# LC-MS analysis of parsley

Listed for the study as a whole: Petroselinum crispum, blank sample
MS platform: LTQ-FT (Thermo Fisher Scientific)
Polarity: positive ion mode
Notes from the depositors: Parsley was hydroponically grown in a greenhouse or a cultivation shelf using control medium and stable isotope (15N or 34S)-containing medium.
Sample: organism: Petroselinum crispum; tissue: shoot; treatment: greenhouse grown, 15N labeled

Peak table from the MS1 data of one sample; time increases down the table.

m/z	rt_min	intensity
667.1513	38.95	2.3e4
564.3092	38.98	6.3e4
382.2074	38.98	4.5e4
569.2785	38.98	2.3e4
355.0977	39.02	4.0e4
183.0861	39.02	2.9e4
595.1664	39.05	6.9e4
372.2230	39.05	2.4e4
482.2600	39.08	6.5e4
354.1759	39.08	3.4e4
337.1495	39.08	2.2e4
333.1903	39.12	3.7e4
284.1704	39.12	2.8e4
363.1649	39.12	2.6e4
450.1972	39.12	2.5e4
451.1237	39.12	2.3e4
350.2173	39.15	5.8e4
388.2046	39.15	2.5e4
344.1734	39.18	1.0e5
372.2047	39.18	6.3e4
389.2171	39.18	4.9e4
365.1028	39.18	4.4e4
526.2110	39.18	2.6e4
463.1400	39.22	9.6e4
638.3596	39.22	9.4e4
521.2596	39.22	4.4e4
309.1364	39.22	2.9e4
522.2185	39.22	2.6e4
575.2500	39.22	2.5e4
561.2180	39.24	4.6e4
536.2734	39.24	4.4e4
661.3068	39.24	3.0e4
582.2760	39.24	2.4e4
726.4117	39.27	7.4e4
460.3116	39.27	6.2e4
665.3746	39.27	3.6e4
483.2801	39.31	4.7e4
650.0262	39.31	2.8e4
501.1453	39.31	2.6e4
409.1835	39.31	2.6e4
315.1802	39.31	2.5e4
371.2275	39.34	3.5e4
183.0863	39.34	2.5e4
526.2496	39.41	1.1e5
622.2741	39.41	2.8e4
430.2282	39.41	2.5e4
521.2021	39.44	4.0e4
556.2392	39.44	3.3e4
499.2387	39.44	2.5e4
438.1971	39.44	2.3e4
535.1085	39.48	1.1e5
714.1882	39.48	2.6e4
735.1177	39.48	2.2e4
432.2594	39.55	5.8e4
813.2095	39.55	3.8e4
183.0862	39.55	2.8e4
790.4230	39.58	7.2e4
859.2146	39.58	6.9e4
404.2280	39.58	6.3e4
425.1574	39.58	5.3e4
562.2708	39.58	3.4e4
369.1908	39.58	3.0e4
535.2649	39.58	2.9e4
422.2023	39.58	2.7e4
631.2605	39.62	4.7e4
387.1951	39.62	4.4e4
613.2495	39.62	4.2e4
595.1663	39.62	3.9e4
786.4129	39.62	3.9e4
648.2869	39.62	3.6e4
435.1629	39.62	3.6e4
519.2440	39.62	3.5e4
581.6012	39.62	3.2e4
442.2648	39.62	3.0e4
509.2231	39.65	1.2e5
681.1666	39.65	6.1e4
866.4389	39.65	4.8e4
607.3129	39.65	4.2e4
445.2070	39.65	3.6e4
339.0923	39.65	3.2e4
526.2362	39.65	2.3e4
425.0925	39.68	2.7e4
485.1916	39.68	2.5e4
650.0631	39.68	2.2e4
550.3436	39.72	9.6e4
625.1768	39.72	4.4e4
389.2171	39.72	2.6e4
479.2124	39.75	5.2e4
689.2816	39.75	5.1e4
465.2332	39.75	2.8e4
550.1769	39.78	8.5e4
615.3045	39.78	3.3e4
425.0926	39.78	3.2e4
565.1190	39.78	2.7e4
549.1242	39.81	3.0e4
478.2285	39.81	3.0e4
183.0863	39.81	2.7e4
667.1510	39.81	2.3e4
499.2388	39.84	3.6e4
374.2124	39.84	2.5e4
